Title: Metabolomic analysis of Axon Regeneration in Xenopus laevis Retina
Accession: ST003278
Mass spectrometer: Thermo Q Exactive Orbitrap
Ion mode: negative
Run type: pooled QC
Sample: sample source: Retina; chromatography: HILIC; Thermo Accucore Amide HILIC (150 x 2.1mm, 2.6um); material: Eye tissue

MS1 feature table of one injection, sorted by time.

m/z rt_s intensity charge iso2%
423.2222 158 7.1e3 - -
837.5272 158 7.1e3 - -
87.7150 158 6.6e3 - -
87.7139 158 6.5e3 - -
433.0996 158 6.3e3 - -
228.9736 158 6.1e3 - -
157.8621 158 6.1e3 - -
112.9718 158 5.0e3 - -
204.9435 158 5.0e3 - -
170.9432 158 4.9e3 - -
85.9983 159 1.1e4 - -
94.0034 160 1.0e5 - -
68.9944 160 9.1e4 - -
196.8107 160 6.2e4 - -
172.0834 160 6.0e4 - -
105.9592 160 4.8e4 - -
246.1246 160 4.4e4 1 -
118.0134 160 3.4e4 - -
172.0932 160 1.5e4 - -
288.0879 160 1.4e4 - -
88.0027 160 1.2e4 - -
124.9828 160 1.2e4 - -
89.0231 160 1.1e4 - -
216.8214 160 9.3e3 - -
103.0136 160 8.4e3 - -
104.9526 160 8.3e3 - -
87.7141 160 6.2e3 - -
210.8669 160 6.0e3 - -
472.0381 160 4.6e3 - -
244.9852 161 1.0e5 1 -
139.0009 161 6.2e4 - -
259.0010 161 5.0e4 - -
344.9789 161 3.6e4 1 -
362.9697 161 1.6e4 - -
321.1026 161 1.3e4 - -
84.0077 161 8.3e3 - -
172.0977 161 7.8e3 - -
789.3930 161 7.0e3 - -
350.0934 161 5.2e3 - -
285.9957 161 4.9e3 - -
262.9759 162 7.1e4 - -
224.9824 162 1.6e4 - -
308.9979 162 1.0e4 - -
437.0227 162 5.1e3 - -
181.0359 163 9.4e4 - -
172.0836 163 8.9e4 - -
129.9747 163 7.7e4 - -
68.9944 163 7.6e4 - -
391.1890 163 7.6e4 - -
226.8235 163 7.0e4 - -
277.1306 163 6.7e4 - -
137.0081 163 6.5e4 - -
249.0992 163 6.0e4 1 -
135.9699 163 5.9e4 - -
263.1150 163 5.6e4 - -
300.0966 163 5.1e4 - -
156.0558 163 5.1e4 - -
314.1123 163 4.9e4 1 -
222.8110 163 4.6e4 - -
168.9885 163 4.5e4 - -
164.0039 163 4.4e4 - -
259.8163 163 4.3e4 - -
231.0707 163 4.0e4 - -
381.1601 163 4.0e4 - -
345.1834 163 4.0e4 1 -
408.1790 163 2.8e4 - -
213.8826 163 2.7e4 - -
231.9314 163 2.6e4 - -
265.1479 163 2.5e4 - -
215.8799 163 2.3e4 - -
158.8458 163 2.1e4 - -
129.9883 163 2.0e4 - -
240.9018 163 1.9e4 - -
167.9310 163 1.8e4 - -
353.0760 163 1.7e4 - -
109.9984 163 1.7e4 - -
298.0963 163 1.5e4 - -
138.0186 163 1.5e4 - -
131.0352 163 1.5e4 - -
175.9803 163 1.5e4 - -
172.0655 163 1.5e4 - -
518.0743 163 1.4e4 - -
215.8680 163 1.3e4 - -
172.0274 163 1.3e4 - -
186.8634 163 1.3e4 - -
124.9539 163 1.2e4 - -
203.8438 163 1.2e4 - -
267.1000 163 1.2e4 - -
433.2359 163 1.2e4 - -
197.8141 163 1.2e4 - -
145.9487 163 1.2e4 - -
161.8489 163 1.0e4 - -
437.0746 163 1.0e4 - -
258.9159 163 9.7e3 - -
384.9354 163 8.7e3 - -
203.0180 163 8.6e3 - -
126.9039 163 8.6e3 - -
265.8509 163 8.5e3 - -
223.8300 163 8.4e3 - -
256.8220 163 8.0e3 - -
157.9666 163 7.6e3 - -
87.7133 163 7.6e3 - -
194.9236 163 7.5e3 - -
536.0647 163 7.5e3 - -
284.0808 163 7.5e3 - -
176.8360 163 7.2e3 - -
498.2796 163 7.0e3 - -
473.0036 163 6.4e3 - -
428.1214 163 6.1e3 - -
170.0713 163 6.1e3 - -
304.1415 163 5.3e3 - -
419.0841 163 5.1e3 - -
193.8148 168 1.0e5 - -
107.9926 168 8.6e4 - -
84.9498 168 5.8e4 - -
144.9907 169 6.0e4 1 -
156.0557 169 3.7e4 - -
312.9728 169 1.7e4 - -
139.0009 170 4.6e4 - -
112.9821 170 1.9e4 - -
199.7991 170 5.9e3 - -
167.9309 171 1.0e4 - -
235.0767 171 8.1e3 - -
82.9706 174 1.0e5 - -
195.8054 174 8.3e3 - -
186.0012 175 9.0e4 - -
159.8683 175 2.4e4 - -
197.8024 175 1.6e4 - -
158.8457 175 1.1e4 - -
90.9929 178 7.5e3 - -
164.8352 180 9.1e4 - -
105.9592 180 4.8e4 - -
195.8157 180 1.9e4 - -
218.1025 180 1.8e4 - -
171.0070 180 1.5e4 - -
110.9988 180 1.3e4 - -
173.0939 180 1.3e4 - -
135.0190 180 1.1e4 - -
172.1083 180 1.0e4 - -
264.1183 180 9.0e3 - -
171.8702 180 8.5e3 - -
182.0393 180 6.9e3 - -
174.9551 180 5.5e3 - -
144.9908 182 6.9e4 - -
353.0761 182 1.3e4 - -
237.0876 182 1.2e4 - -
75.0074 182 9.1e3 - -
135.0037 183 6.7e4 - -
129.9747 183 6.6e4 - -
156.0558 183 5.7e4 - -
105.0181 183 3.8e4 - -
209.9485 183 3.3e4 - -
197.8129 183 2.4e4 - -
172.0643 183 2.3e4 - -
172.1111 183 1.6e4 - -
383.1573 183 1.5e4 - -
124.9539 183 1.4e4 - -
237.0902 183 1.3e4 - -
107.9846 183 1.1e4 - -
131.0352 183 1.1e4 - -
256.8219 183 9.5e3 - -
190.9568 183 8.8e3 - -
301.1000 183 8.0e3 - -
172.0742 183 7.8e3 - -
137.9935 183 7.8e3 - -
332.9222 183 7.6e3 - -
139.0060 183 7.1e3 - -
197.7789 183 6.1e3 - -
166.0037 183 5.5e3 - -
216.8215 184 9.0e3 - -
180.9724 186 1.1e5 - -
235.9258 186 8.0e4 - -
178.8147 186 8.0e4 - -
112.9980 186 7.8e4 - -
128.9585 186 7.7e4 - -
248.9604 186 5.0e4 - -
146.9377 186 4.4e4 - -
164.0039 186 4.2e4 - -
273.8272 186 4.1e4 - -
418.0810 186 3.9e4 1 -
179.9020 186 3.6e4 - -
231.9314 186 3.6e4 - -
197.8892 186 3.5e4 - -
197.8023 186 3.4e4 - -
170.8700 186 3.4e4 - -
212.8842 186 3.4e4 - -
221.8521 186 3.3e4 - -
325.1843 186 3.2e4 - -
287.0779 186 3.1e4 - -
118.0035 186 3.0e4 - -
119.9458 186 3.0e4 - -
142.8956 186 2.8e4 - -
311.1687 186 2.8e4 - -
114.9886 186 2.7e4 - -
167.9310 186 2.6e4 - -
172.1095 186 2.6e4 - -
250.1115 186 2.6e4 - -
316.9480 186 2.5e4 - -
145.9407 186 2.5e4 - -
219.8550 186 2.5e4 - -
225.8971 186 2.5e4 - -
180.8115 186 2.3e4 - -
175.9679 186 2.1e4 - -
197.9627 186 2.1e4 - -
153.9912 186 2.1e4 - -
182.8960 186 2.1e4 - -
339.2002 186 2.0e4 - -
277.8211 186 1.9e4 - -
186.8634 186 1.9e4 - -
163.8461 186 1.9e4 - -
161.8414 186 1.9e4 - -
88.0027 186 1.8e4 - -
215.8681 186 1.8e4 - -
195.8158 186 1.8e4 - -
206.9212 186 1.8e4 - -
172.1470 186 1.7e4 - -
224.9084 186 1.7e4 - -
249.9417 186 1.7e4 - -
270.0652 186 1.6e4 - -
89.0231 186 1.5e4 - -
235.0773 186 1.5e4 - -
161.8489 186 1.5e4 - -
85.9983 186 1.4e4 - -
129.0546 186 1.4e4 - -
235.0894 186 1.3e4 - -
136.9088 186 1.3e4 - -
245.7925 186 1.3e4 - -
181.8369 186 1.2e4 - -
199.8864 186 1.2e4 - -
188.9324 186 1.2e4 - -
231.8103 186 1.2e4 - -
172.1003 186 1.2e4 - -
246.8046 186 1.1e4 - -
217.8651 186 1.1e4 - -
297.1531 186 1.1e4 - -
265.8511 186 1.1e4 - -
126.8799 186 1.0e4 - -
196.9464 186 1.0e4 - -
87.7154 186 1.0e4 - -
110.9746 186 1.0e4 - -
211.8304 186 9.9e3 - -
152.9245 186 9.8e3 - -
223.0021 186 9.6e3 - -
232.8584 186 9.6e3 - -
226.9657 186 9.6e3 - -
252.1086 186 9.3e3 - -
332.1231 186 9.2e3 - -
130.9555 186 8.9e3 - -
486.0682 186 8.6e3 - -
159.8592 186 8.1e3 - -
384.9357 186 7.9e3 - -
87.7146 186 7.6e3 - -
364.1093 186 7.3e3 - -
258.9159 186 7.1e3 - -
350.0934 186 6.8e3 - -
157.0632 186 6.4e3 - -
228.8207 186 6.1e3 - -
224.0770 186 6.0e3 - -
922.5606 187 1.0e4 - -
260.1405 188 1.1e5 1 -
156.0557 188 9.6e4 - -
328.1279 188 9.1e4 1 -
223.7982 188 8.9e4 1 55
232.1088 188 8.5e4 1 -
209.8333 188 8.4e4 - -
277.1307 188 7.8e4 1 -
178.8796 188 7.3e4 - -
226.8236 188 7.1e4 - -
436.0714 188 6.8e4 - -
144.9908 188 6.7e4 - -
139.0009 188 6.5e4 - -
345.1834 188 6.3e4 1 -
263.1150 188 6.3e4 - -
314.1124 188 6.3e4 1 -
176.8166 188 6.2e4 - -
381.1602 188 6.1e4 1 -
135.9700 188 6.0e4 - -
249.0992 188 5.8e4 - -
300.0968 188 5.8e4 - -
185.8650 188 5.7e4 - -
105.0181 188 5.7e4 - -
138.8591 188 5.5e4 - -
125.8991 188 5.4e4 - -
105.9592 188 5.2e4 - -
180.8989 188 5.2e4 - -
259.8163 188 4.9e4 - -
222.8110 188 4.4e4 - -
219.0904 188 3.8e4 - -
236.0805 188 3.8e4 - -
228.9937 188 3.7e4 - -
114.0162 188 3.5e4 - -
213.8827 188 3.5e4 - -
231.0708 188 3.4e4 - -
275.8241 188 3.4e4 - -
173.0935 188 3.3e4 - -
158.8458 188 3.1e4 - -
188.8607 188 3.0e4 - -
146.9074 188 3.0e4 - -
159.8778 188 2.9e4 - -
249.8486 188 2.8e4 - -
368.0839 188 2.7e4 - -
408.1790 188 2.7e4 - -
141.8670 188 2.7e4 - -
432.0964 188 2.5e4 - -
251.8458 188 2.4e4 - -
186.8969 188 2.3e4 - -
240.9018 188 2.3e4 - -
129.9883 188 2.3e4 - -
243.8992 188 2.2e4 - -
248.9731 188 2.2e4 - -
235.9985 188 2.0e4 - -
209.0037 188 2.0e4 - -
191.9025 188 2.0e4 - -
318.0870 188 1.9e4 - -
321.1028 188 1.9e4 - -
220.8341 188 1.8e4 - -
177.8440 188 1.8e4 - -
138.0186 188 1.8e4 - -
287.1513 188 1.7e4 - -
298.0963 188 1.7e4 - -
172.8670 188 1.7e4 - -
166.8323 188 1.6e4 - -
284.0809 188 1.6e4 - -
433.2357 188 1.6e4 - -
145.9488 188 1.5e4 - -
203.8439 188 1.5e4 - -
118.9913 188 1.4e4 - -
179.8410 188 1.4e4 - -
124.9829 188 1.3e4 - -
103.0137 188 1.3e4 - -
188.8940 188 1.2e4 - -
226.9781 188 1.2e4 - -
297.8691 188 1.1e4 - -
168.8861 188 1.1e4 - -
117.0545 188 1.0e4 - -
87.7166 188 1.0e4 - -
194.9237 188 1.0e4 - -
181.8991 188 1.0e4 - -
156.9956 188 1.0e4 - -
307.9607 188 1.0e4 - -
267.1000 188 9.8e3 - -
419.2202 188 9.8e3 - -
164.0569 188 9.2e3 - -
258.8189 188 9.0e3 - -
281.1256 188 8.9e3 - -
87.7192 188 8.9e3 - -
224.9988 188 8.4e3 - -
192.9582 188 8.1e3 - -
242.9895 188 8.0e3 - -
227.1298 188 7.7e3 - -
131.0339 188 7.5e3 - -
206.7887 188 7.4e3 - -
117.0195 188 7.2e3 - -
302.0284 188 7.1e3 - -
213.8023 188 7.0e3 - -
239.9034 188 6.6e3 - -
68.9944 189 9.8e4 - -
157.8702 189 9.0e4 - -
246.1247 189 6.9e4 - -
159.8685 189 6.6e4 - -
137.0081 189 5.2e4 - -
118.0134 189 4.0e4 - -
125.8980 189 3.4e4 - -
180.8778 189 3.2e4 - -
264.1354 189 2.7e4 - -
182.9878 189 2.4e4 - -
115.0024 189 1.6e4 - -
222.0799 189 1.4e4 - -
204.9435 189 1.4e4 - -
300.0312 189 1.1e4 - -
180.8755 189 1.0e4 - -
180.9885 189 9.7e3 - -
789.4319 189 8.4e3 - -
91.8758 189 6.3e3 - -
240.9932 189 6.3e3 - -
156.0557 194 8.7e4 - -
187.1063 194 5.7e4 - -
157.8701 194 5.4e4 - -
180.8988 194 5.0e4 - -
138.8590 194 4.6e4 - -
172.1095 194 3.4e4 - -
129.9746 194 3.3e4 - -
197.8024 194 3.0e4 - -
197.8126 194 2.3e4 - -
172.0629 194 2.1e4 - -
172.0953 194 1.5e4 - -
288.0880 194 1.3e4 - -
172.1031 194 1.3e4 - -
172.0988 194 1.1e4 - -
172.0695 194 1.1e4 - -
789.4427 194 9.6e3 - -
179.8395 194 9.4e3 - -
87.7169 194 8.4e3 - -
486.0681 194 8.2e3 - -
172.0647 196 2.2e4 - -
148.9488 196 1.5e4 - -
247.1280 196 1.5e4 - -
195.0504 196 1.1e4 - -
172.1076 196 1.0e4 - -
172.0765 196 8.8e3 - -
